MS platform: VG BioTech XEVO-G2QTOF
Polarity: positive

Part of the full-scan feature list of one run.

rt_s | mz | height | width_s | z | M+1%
878 | 142.963 | 2.8e2 | 3 | - | -
878 | 258.890 | 1.8e2 | 3 | - | -
879 | 117.937 | 2.1e2 | 5 | - | -
879 | 182.964 | 1.4e2 | 3 | - | -
880 | 147.930 | 1.4e2 | 2 | - | -
880 | 112.956 | 1.2e2 | 3 | - | -
881 | 153.125 | 1.7e2 | 1 | - | -
881 | 186.984 | 1.1e2 | 2 | - | -
881 | 241.887 | 1.1e2 | 5 | - | -
881 | 159.968 | 4.6e2 | 6 | - | -
881 | 131.970 | 1.7e2 | 4 | - | -
881 | 223.064 | 1.1e2 | 3 | - | -
881 | 142.969 | 1.1e2 | 3 | - | -
882 | 130.010 | 1.3e2 | 3 | - | -
882 | 171.994 | 1.2e2 | 3 | - | -
882 | 235.870 | 1.6e2 | 3 | - | -
882 | 182.959 | 1.4e2 | 2 | - | -
883 | 107.950 | 3.5e2 | 6 | - | -
883 | 145.929 | 3.4e2 | 3 | - | -
883 | 113.959 | 2.7e2 | 2 | - | -
883 | 145.957 | 1.2e2 | 2 | - | -
884 | 142.960 | 2.8e2 | 9 | - | -
884 | 113.967 | 2.6e2 | 2 | - | -
884 | 136.950 | 1.4e2 | 4 | - | -
884 | 184.980 | 1.2e2 | 6 | - | -
884 | 159.963 | 3.0e2 | 2 | - | -
884 | 187.964 | 1.7e2 | 5 | - | -
884 | 114.967 | 1.3e2 | 2 | - | -
885 | 117.932 | 3.2e2 | 6 | - | -
885 | 161.970 | 1.7e2 | 2 | - | -
885 | 182.963 | 1.6e2 | 2 | - | -
885 | 107.948 | 1.6e2 | 5 | - | -
885 | 184.989 | 2.8e2 | 2 | - | -
885 | 182.980 | 2.7e2 | 2 | - | -
885 | 145.951 | 1.2e2 | 1 | - | -
886 | 158.004 | 2.8e2 | 8 | - | -
886 | 117.935 | 4.9e2 | 5 | - | -
887 | 102.012 | 1.2e2 | 4 | - | -
888 | 159.967 | 4.3e2 | 5 | - | -
888 | 97.968 | 3.6e2 | 4 | - | -
888 | 184.985 | 3.3e2 | 6 | - | -
888 | 130.006 | 2.5e2 | 4 | - | -
889 | 258.880 | 1.2e2 | 6 | - | -
889 | 159.971 | 3.0e2 | 3 | - | -
890 | 158.005 | 2.5e2 | 3 | - | -
890 | 275.887 | 1.4e2 | 3 | - | -
891 | 156.970 | 1.5e2 | 3 | - | -
891 | 154.969 | 1.2e2 | 2 | - | -
891 | 145.928 | 2.5e2 | 3 | - | -
892 | 128.969 | 1.5e2 | 1 | - | -
892 | 153.127 | 1.5e2 | 1 | - | -
892 | 145.952 | 1.5e2 | 3 | - | -
892 | 97.968 | 2.2e2 | 9 | - | -
892 | 112.955 | 1.7e2 | 1 | - | -
893 | 159.968 | 3.9e2 | 4 | 1 | 9
893 | 146.939 | 1.3e2 | 2 | - | -
894 | 258.886 | 1.9e2 | 5 | - | -
894 | 145.925 | 1.8e2 | 2 | - | -
894 | 130.006 | 1.6e2 | 3 | - | -
894 | 187.959 | 1.3e2 | 3 | - | -
895 | 159.964 | 3.4e2 | 6 | - | -
895 | 157.995 | 1.5e2 | 3 | - | -
896 | 131.969 | 1.7e2 | 1 | - | -
896 | 149.927 | 1.2e2 | 4 | - | -
898 | 147.933 | 1.4e2 | 4 | - | -
898 | 182.961 | 1.8e2 | 4 | - | -
898 | 142.966 | 1.2e2 | 1 | - | -
899 | 171.995 | 1.5e2 | 4 | - | -
899 | 140.993 | 1.2e2 | 2 | - | -
899 | 303.880 | 1.1e2 | 4 | - | -
